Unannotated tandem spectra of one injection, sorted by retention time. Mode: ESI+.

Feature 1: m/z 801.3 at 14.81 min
Ion m/z	151.3	166.5	173.5	173.5	173.5	173.6	245.7	258.5	273.5	285.6	291.5	309.7	313.6	314.6	326.5	365.6	454.0	604.1	605.1	669.1	733.2	743.9
abundance	68	61	74	339	300	68	66	62	116	76	140	62	999	151	76	212	71	779	653	75	74	76

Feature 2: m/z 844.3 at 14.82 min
Ion m/z	93.9	173.5	173.5	263.2	313.6	314.6	332.6	333.5	334.5	391.8	454.1	497.8	498.3	498.8	500.8	551.8	552.8	808.3	809.3	822.9	844.3	844.4
abundance	51	204	335	45	106	56	44	86	57	53	41	397	53	205	45	73	55	556	860	46	999	184

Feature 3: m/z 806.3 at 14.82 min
Ion m/z	89.7	109.2	127.2	143.9	149.2	152.6	167.3	173.5	183.4	187.5	313.6	314.6	331.5	353.6	409.5	420.6	437.5	497.8	591.1	592.1	749.2	806.3
abundance	47	58	49	45	54	58	46	735	47	55	999	232	91	143	67	62	70	152	165	313	125	992

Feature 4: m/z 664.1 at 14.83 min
Ion m/z	109.2	173.5	173.5	319.6	337.6	338.6	384.5	385.5	439.6	440.6	441.6	495.8	496.8	497.8	498.8	552.9	553.9	554.9	609.0	610.0	611.0	639.7
abundance	57	137	816	73	383	114	109	100	96	315	345	116	694	999	124	318	775	117	137	785	178	63

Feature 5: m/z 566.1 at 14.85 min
Ion m/z	173.5	281.6	282.6	283.6	299.6	300.6	309.6	310.6	311.6	327.7	328.7	548.1	549.1	565.9	566.1	566.1	566.2
abundance	59	344	979	182	322	80	324	999	230	310	75	21	12	12	15	684	11

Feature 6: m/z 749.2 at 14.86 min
Ion m/z	86.2	87.2	90.9	93.6	97.1	106.9	112.4	118.3	133.2	135.8	150.6	152.7	161.1	173.5	194.0	217.5	511.0	529.0	731.2	732.2	749.2
abundance	29	282	20	22	21	23	26	23	31	30	30	33	46	237	34	40	139	63	59	46	999

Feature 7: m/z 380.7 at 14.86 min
Ion m/z	71.2	83.0	89.1	92.7	95.2	101.8	107.2	125.5	133.2	142.8	148.0	150.0	151.2	173.5	173.5	173.5	177.3	188.0	195.3	196.3	363.7	364.7
abundance	39	36	472	32	36	33	34	32	376	32	37	34	115	34	48	197	61	36	999	76	145	38

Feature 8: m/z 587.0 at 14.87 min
Ion m/z	95.2	109.1	133.2	161.3	171.3	173.5	189.3	193.3	207.3	225.3	226.3	281.4	282.4	313.5	313.6	314.6	519.9	520.9	537.9	538.9	551.9	552.9
abundance	71	90	98	173	80	138	260	74	118	549	75	586	89	165	940	192	999	459	218	93	479	219

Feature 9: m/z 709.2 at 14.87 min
Ion m/z	92.1	173.5	173.5	173.5	173.6	218.4	383.5	439.6	440.6	495.8	496.8	497.8	551.9	551.9	552.9	608.0	609.0	664.0	664.1	665.1	666.1	709.2
abundance	24	23	44	150	29	25	89	287	80	999	374	32	714	46	352	570	405	45	784	572	55	133

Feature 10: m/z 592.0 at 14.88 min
Ion m/z	83.2	84.5	97.4	118.8	119.2	134.3	162.0	170.5	173.5	279.4	292.4	313.6	335.5	535.8	592.0	592.0	592.1
abundance	14	15	15	15	15	16	14	16	194	83	17	37	25	18	999	17	51

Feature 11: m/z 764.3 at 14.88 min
Ion m/z	101.2	102.2	155.5	173.5	181.3	227.4	228.4	241.2	245.3	245.4	265.2	300.8	313.6	314.6	463.8	483.8	484.9	495.8	496.8	509.8	519.1	764.3
abundance	50	63	28	326	25	29	30	25	23	58	25	27	80	36	29	56	64	161	68	61	32	999

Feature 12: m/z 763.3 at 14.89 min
Ion m/z	84.9	100.2	101.2	119.2	129.2	167.7	173.1	173.5	173.5	173.6	183.3	227.4	245.4	291.5	313.6	314.6	440.9	483.8	484.9	495.8	509.8	614.6
abundance	132	377	200	92	143	102	93	233	894	116	99	583	877	221	717	289	126	999	363	679	233	111

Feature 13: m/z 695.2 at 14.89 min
Ion m/z	81.2	95.2	173.5	175.3	309.6	310.6	311.6	312.6	313.6	383.5	439.6	440.6	495.8	496.8	551.9	552.9	608.0	609.0	664.1	665.1	695.2	695.3
abundance	46	43	340	48	337	56	413	107	61	96	413	91	999	342	613	290	568	303	861	591	61	356

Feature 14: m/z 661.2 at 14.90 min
Ion m/z	81.2	95.2	109.2	155.3	173.5	173.5	227.4	229.4	269.4	277.5	313.6	314.6	351.6	453.8	467.8	468.8	507.9	508.9	590.1	591.1	608.1	609.1
abundance	88	113	144	85	231	284	166	338	116	91	931	205	82	86	999	214	367	126	222	126	142	115

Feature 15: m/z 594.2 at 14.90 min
Ion m/z	95.2	134.5	146.8	146.9	149.5	173.5	173.5	277.3	279.5	281.4	282.4	295.5	309.6	310.6	311.6	313.6	318.3	327.7	328.7	526.6	594.0	594.2
abundance	16	14	22	14	13	20	26	14	15	49	31	18	338	999	239	22	14	307	59	15	177	408

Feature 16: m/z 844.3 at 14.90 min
Ion m/z	154.0	173.5	201.1	236.5	243.5	313.6	333.5	488.3	497.8	498.8	525.7	525.7	537.8	538.3	551.8	684.1	696.1	697.1	808.3	809.3	844.3	844.4
abundance	37	95	40	42	52	83	66	49	335	231	57	43	52	43	121	46	69	56	707	817	999	135

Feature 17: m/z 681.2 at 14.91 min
Ion m/z	173.5	327.4	383.5	384.5	439.6	440.6	495.8	496.8	551.9	552.9	608.0	609.0	664.1	665.1
abundance	23	15	74	15	351	94	999	375	647	309	593	299	779	489

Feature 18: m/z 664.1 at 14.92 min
Ion m/z	173.5	327.4	383.5	384.5	439.6	440.6	495.8	496.8	551.9	552.9	608.0	609.0	664.1
abundance	29	39	181	30	500	138	999	364	555	236	578	288	445

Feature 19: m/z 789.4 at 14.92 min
Ion m/z	133.2	146.8	146.9	153.3	173.5	218.7	279.4	279.5	280.5	305.3	313.6	314.6	353.6	354.6	358.0	591.9	592.1	593.1	594.1	616.6	749.2	750.2
abundance	75	58	75	69	66	46	45	130	91	53	560	386	116	113	50	68	199	999	464	61	280	640

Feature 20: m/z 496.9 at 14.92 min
Ion m/z	75.3	78.7	89.1	90.2	91.0	100.3	105.1	119.0	130.2	133.2	134.2	173.5	173.5	177.3	198.4	283.5	284.5	285.5	327.5	480.9	481.8	484.7
abundance	59	56	872	108	60	59	57	59	84	634	136	131	109	213	61	999	624	91	142	103	113	60

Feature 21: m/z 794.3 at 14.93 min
Ion m/z	88.3	88.3	88.4	88.4	135.9	173.5	179.2	185.2	243.3	313.6	319.5	320.5	373.3	383.1	460.5	497.8	498.8	537.8	538.8	615.4	794.3
abundance	12	19	13	18	5	52	6	7	13	20	54	17	6	8	7	182	80	39	23	7	999

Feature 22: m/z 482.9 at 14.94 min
Ion m/z	71.2	87.1	89.1	90.2	130.2	133.2	134.2	151.2	173.5	177.3	178.3	195.3	221.4	239.4	283.5	284.5	315.1	376.1	394.7	465.8	466.8	482.9
abundance	13	16	591	20	16	483	20	21	61	150	14	39	13	40	999	175	12	14	14	63	27	53

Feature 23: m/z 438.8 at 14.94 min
Ion m/z	71.2	85.2	89.1	90.2	107.2	130.2	133.2	134.2	151.2	173.5	177.3	183.4	195.3	239.4	240.4	421.8	422.8	438.8
abundance	22	15	489	14	17	46	416	28	51	52	80	12	50	999	93	63	17	11

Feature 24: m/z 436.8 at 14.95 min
Ion m/z	71.2	72.2	85.2	86.9	89.1	97.2	99.2	101.2	111.2	113.2	117.2	169.4	173.5	175.3	227.5	285.6	286.6	343.7	419.8	420.8	436.8
abundance	999	39	728	20	72	42	98	34	46	68	291	78	161	41	195	320	56	25	779	165	44

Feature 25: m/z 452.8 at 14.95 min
Ion m/z	87.1	89.1	130.2	133.2	134.2	145.3	146.8	146.9	151.2	163.3	173.5	177.3	195.3	197.4	239.4	240.4	317.5	390.9	396.2	435.8	436.8	452.8
abundance	16	526	31	470	24	26	20	17	57	16	32	85	46	38	999	87	23	16	16	55	26	18

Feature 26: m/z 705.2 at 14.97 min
Ion m/z	95.2	244.5	266.5	267.6	284.6	285.6	439.6	493.0	494.0	495.8	496.8	511.0	512.0	529.0	530.0	551.9	608.0	609.0	664.1	665.1	687.2	688.2
abundance	28	109	183	35	219	48	39	79	34	112	42	999	481	525	281	73	51	31	65	57	52	32

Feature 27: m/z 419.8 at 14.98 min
Ion m/z	71.2	85.2	86.2	99.2	113.2	117.2	134.8	141.3	146.8	146.9	146.9	169.4	171.3	173.5	173.5	195.7	196.2	227.5	236.9	248.0	285.6	383.1
abundance	999	740	48	82	51	153	46	43	63	47	49	67	104	82	52	60	43	125	43	41	180	44

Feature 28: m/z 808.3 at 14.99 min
Ion m/z	91.0	96.9	108.3	115.8	133.0	145.2	157.9	158.5	163.6	173.5	192.7	212.7	240.1	279.4	308.3	333.5	377.0	398.5	497.8	744.5	795.5	808.3
abundance	31	27	29	34	37	42	38	46	52	366	45	51	56	51	62	124	57	56	98	53	56	999

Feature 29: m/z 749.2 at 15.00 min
Ion m/z	85.8	87.0	87.2	88.9	92.2	93.9	100.9	107.6	151.4	173.5	210.6	239.4	324.4	370.2	483.3	497.8	511.0	731.2	749.2
abundance	34	37	109	34	32	36	47	41	57	665	61	66	65	65	64	106	126	107	999

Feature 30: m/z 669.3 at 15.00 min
Ion m/z	85.6	106.7	107.4	109.6	125.2	173.5	173.6	219.3	222.4	283.5	284.5	311.6	312.6	354.6	466.1	551.2	669.1	669.3
abundance	39	34	32	35	36	241	38	40	34	999	221	903	236	35	35	39	57	921

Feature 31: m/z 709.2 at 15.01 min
Ion m/z	91.9	100.0	173.5	173.5	179.3	203.4	217.7	383.5	432.4	439.6	440.6	495.8	496.8	551.9	552.9	608.0	608.0	609.0	664.1	665.1	666.1	709.2
abundance	40	40	87	286	41	42	39	60	40	266	86	780	275	483	220	452	41	270	999	614	48	207

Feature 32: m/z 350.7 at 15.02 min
Ion m/z	61.1	61.6	62.3	78.8	85.9	89.1	113.2	118.6	133.2	146.8	146.9	146.9	147.3	151.2	164.2	173.5	180.3	234.6	276.9	280.1	333.6
abundance	53	48	51	47	53	555	48	47	69	56	110	59	58	999	51	92	50	49	58	58	72

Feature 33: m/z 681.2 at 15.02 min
Ion m/z	173.5	173.5	327.4	383.5	384.5	439.6	440.6	495.8	496.8	551.9	552.9	608.0	609.0	646.1	664.1	664.2	665.1
abundance	59	14	14	75	11	310	88	999	349	708	304	638	316	12	914	11	570

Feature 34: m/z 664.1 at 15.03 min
Ion m/z	173.5	173.5	327.4	383.5	384.5	439.6	439.6	440.6	495.8	496.8	551.9	552.9	608.0	609.0	664.1
abundance	36	23	42	169	25	11	468	126	999	374	537	219	481	264	391

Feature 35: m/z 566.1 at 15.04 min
Ion m/z	173.5	281.6	282.6	283.6	299.6	300.6	309.6	310.6	311.6	327.7	328.7	548.1	549.1	566.1
abundance	21	365	974	197	369	80	341	999	243	333	92	17	12	746

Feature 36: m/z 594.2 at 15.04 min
Ion m/z	173.5	282.6	309.6	310.6	311.6	313.6	327.7	328.7	375.6	563.9	594.2
abundance	48	14	325	999	199	13	340	73	22	15	443

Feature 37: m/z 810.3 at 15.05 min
Ion m/z	90.3	91.0	95.7	135.6	141.1	141.5	155.7	159.4	173.5	234.6	241.9	249.5	305.8	313.6	337.6	348.6	458.4	497.8	498.8	555.9
abundance	73	71	63	83	82	91	102	130	999	120	104	113	104	203	150	121	155	559	392	334

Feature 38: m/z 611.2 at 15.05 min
Ion m/z	109.2	173.5	173.5	228.8	281.6	282.6	283.6	299.6	300.6	309.6	310.6	310.6	311.6	327.7	328.7	355.4	406.1	437.7	555.9	566.1	567.1	584.0
abundance	45	48	218	32	214	478	111	274	82	160	475	69	95	221	57	41	35	32	61	999	536	53

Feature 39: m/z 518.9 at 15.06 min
Ion m/z	83.2	85.2	95.2	111.2	115.9	139.2	151.2	157.2	160.0	171.3	173.5	175.3	189.3	213.3	245.4	246.4	313.6	314.6	335.7	413.1	483.8	484.9
abundance	163	42	57	137	15	83	48	119	16	44	95	56	217	135	380	78	824	217	16	16	999	477

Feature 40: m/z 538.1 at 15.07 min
Ion m/z	173.5	173.5	271.5	281.6	282.6	283.6	299.6	300.6	329.6	522.0	538.1
abundance	25	29	16	320	999	228	287	70	12	12	274

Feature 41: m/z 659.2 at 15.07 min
Ion m/z	87.1	89.1	113.2	121.2	133.2	139.0	173.5	173.5	177.3	187.2	275.5	313.6	336.5	385.6	459.7	460.7	588.1	606.1	624.1	625.1	659.1	659.2
abundance	77	814	167	68	999	65	248	329	388	75	77	348	88	75	897	257	67	159	250	158	79	565

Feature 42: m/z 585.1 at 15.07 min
Ion m/z	86.4	87.1	89.1	90.2	90.6	121.2	133.2	146.4	146.8	146.9	157.6	173.5	177.3	208.8	221.4	284.2	327.5	344.6	371.6	372.6	585.1
abundance	38	68	999	45	34	38	698	36	77	71	35	80	248	38	81	35	53	42	783	167	240

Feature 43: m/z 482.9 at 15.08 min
Ion m/z	71.2	83.2	89.1	90.2	130.2	133.2	134.2	157.2	173.5	177.3	189.3	195.3	221.4	239.4	283.5	284.5	465.8	466.8	482.9
abundance	20	18	533	30	61	449	24	10	58	136	12	42	17	31	999	158	64	22	58

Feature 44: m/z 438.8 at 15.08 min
Ion m/z	71.2	89.1	90.2	107.2	130.2	133.2	134.2	151.2	173.5	177.3	178.3	183.4	195.3	227.4	239.4	240.4	421.8
abundance	20	597	17	11	23	530	21	38	52	75	11	12	41	15	999	59	53

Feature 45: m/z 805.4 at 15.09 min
Ion m/z	173.5	173.5	185.9	207.6	207.7	212.5	245.4	252.1	277.5	278.5	295.5	313.6	314.6	351.6	473.4	483.8	497.8	514.7	590.1	591.1	603.2	609.1
abundance	502	144	59	62	64	62	81	62	80	66	66	999	326	161	72	165	131	67	200	195	64	140

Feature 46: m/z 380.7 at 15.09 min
Ion m/z	64.7	74.4	89.1	108.4	133.2	146.8	146.8	146.9	146.9	151.2	173.5	177.3	195.3	196.3	299.7	306.2	323.4	341.0	363.7
abundance	47	49	586	46	304	58	66	58	52	78	108	53	999	106	48	46	52	52	90

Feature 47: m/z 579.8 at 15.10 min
Ion m/z	173.5	282.6	295.6	296.6	310.6	324.6	324.6	420.6	421.7	475.7	492.7	503.7	504.7	507.8	508.8	535.8	536.8	551.8	552.8	579.8	580.1	580.2
abundance	85	21	14	21	21	20	17	42	28	17	23	427	196	38	15	234	127	28	28	999	25	29

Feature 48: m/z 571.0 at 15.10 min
Ion m/z	87.1	89.1	96.9	106.0	130.2	133.2	134.2	173.5	173.5	173.6	177.3	191.2	221.4	283.5	327.5	371.6	372.6	392.9	488.7	554.0	571.0	571.0
abundance	44	937	29	28	35	910	56	28	174	51	249	26	46	56	46	999	249	26	26	41	38	278

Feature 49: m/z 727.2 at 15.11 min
Ion m/z	84.9	103.9	164.2	169.9	173.5	227.4	230.0	281.4	307.3	313.6	322.3	327.2	376.9	453.8	548.0	551.0	552.0	686.1	687.1	727.2
abundance	10	10	9	10	49	11	9	12	10	21	9	9	9	15	28	261	118	26	16	999

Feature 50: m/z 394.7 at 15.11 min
Ion m/z	69.1	71.2	89.1	90.2	107.2	107.8	133.2	151.2	153.2	153.6	154.1	173.5	173.5	177.3	183.4	195.3	196.3	222.0	377.7	387.1	394.7
abundance	19	14	431	11	31	15	291	56	13	13	10	25	24	59	14	999	65	14	44	12	48

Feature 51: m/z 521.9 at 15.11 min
Ion m/z	72.3	75.2	77.2	80.8	88.2	89.6	93.7	119.3	120.9	121.2	128.5	128.5	173.5	173.5	209.3	225.7	283.5	329.2	339.0	351.3	521.9
abundance	34	28	30	35	36	29	31	33	30	31	33	31	58	75	87	39	116	38	34	36	999

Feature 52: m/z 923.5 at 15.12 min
Ion m/z	125.2	146.9	146.9	163.9	173.5	177.2	246.2	276.6	304.8	313.6	314.6	325.4	325.6	418.0	449.3	497.8	515.1	520.9	564.0	565.0	696.3	707.9
abundance	122	120	83	86	208	101	88	86	104	506	150	97	110	88	95	115	96	101	504	999	92	110

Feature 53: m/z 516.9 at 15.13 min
Ion m/z	71.2	81.2	83.2	95.2	109.2	123.2	133.2	173.5	173.5	187.3	188.3	188.9	243.4	244.4	245.2	313.6	314.6	355.6	430.0	481.9	482.9
abundance	70	92	43	45	49	298	126	259	203	255	44	32	406	82	34	999	285	51	38	817	415

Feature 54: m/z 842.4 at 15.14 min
Ion m/z	152.5	173.5	195.9	225.9	229.9	230.5	239.4	260.8	279.4	313.6	314.6	367.6	401.1	497.8	498.8	546.3	574.3	586.9	591.1	713.8	790.3	808.3
abundance	150	999	132	149	164	140	119	147	213	542	220	152	133	191	397	154	147	192	185	137	266	447

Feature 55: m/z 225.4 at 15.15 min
Ion m/z	59.0	61.1	70.9	77.1	99.1	100.1	100.2	114.1	117.1	118.1	126.1	140.1	141.1	144.1	144.7	150.2	162.1	173.5	182.6	185.2	222.7	225.4
abundance	35	43	24	26	125	232	57	75	327	999	33	216	459	247	23	26	371	70	27	204	23	140

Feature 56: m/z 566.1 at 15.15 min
Ion m/z	173.5	281.6	282.6	283.6	299.6	300.6	309.6	310.6	311.6	327.7	328.7	548.1	549.1	566.1
abundance	30	331	999	200	314	78	295	986	246	315	84	13	12	544

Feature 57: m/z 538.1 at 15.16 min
Ion m/z	71.2	84.9	85.2	103.2	173.5	173.5	269.6	271.5	281.6	282.6	282.6	283.6	284.6	299.6	300.6	301.6	329.6	330.7	350.4	437.0	522.0	523.0
abundance	110	28	109	46	112	175	31	108	289	732	326	999	114	220	362	40	58	27	26	26	110	56

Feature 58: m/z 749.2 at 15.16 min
Ion m/z	87.2	117.1	119.5	121.2	135.3	136.3	146.8	146.8	146.9	146.9	153.8	159.0	163.7	173.5	202.5	313.6	406.5	427.8	511.0	525.3	578.4	749.2
abundance	43	51	44	44	37	44	48	84	70	46	57	46	47	84	51	108	55	49	73	58	64	999

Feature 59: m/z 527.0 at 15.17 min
Ion m/z	85.2	87.1	89.1	90.2	97.1	130.2	133.2	134.2	164.9	173.5	177.3	178.3	221.4	239.4	283.5	327.5	328.5	356.8	461.6	502.1	509.9	527.0
abundance	22	39	921	37	20	99	884	75	21	200	217	25	41	55	62	999	232	20	23	19	74	148

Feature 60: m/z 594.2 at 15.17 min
Ion m/z	173.5	173.6	282.6	309.6	310.6	311.6	327.7	328.7	576.2	577.2	594.1	594.2
abundance	44	21	13	319	999	223	282	66	13	12	14	333

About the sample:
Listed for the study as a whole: Synechococcus, environmental samples
MS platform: Orbitrap ID-X
Sample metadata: material: algal extract; extract: PPL solid-phase extraction; method: Orbitrap ID-X, positive mode, MS2
Dataset: DOM Interlab-LCMS 2021 - lab13
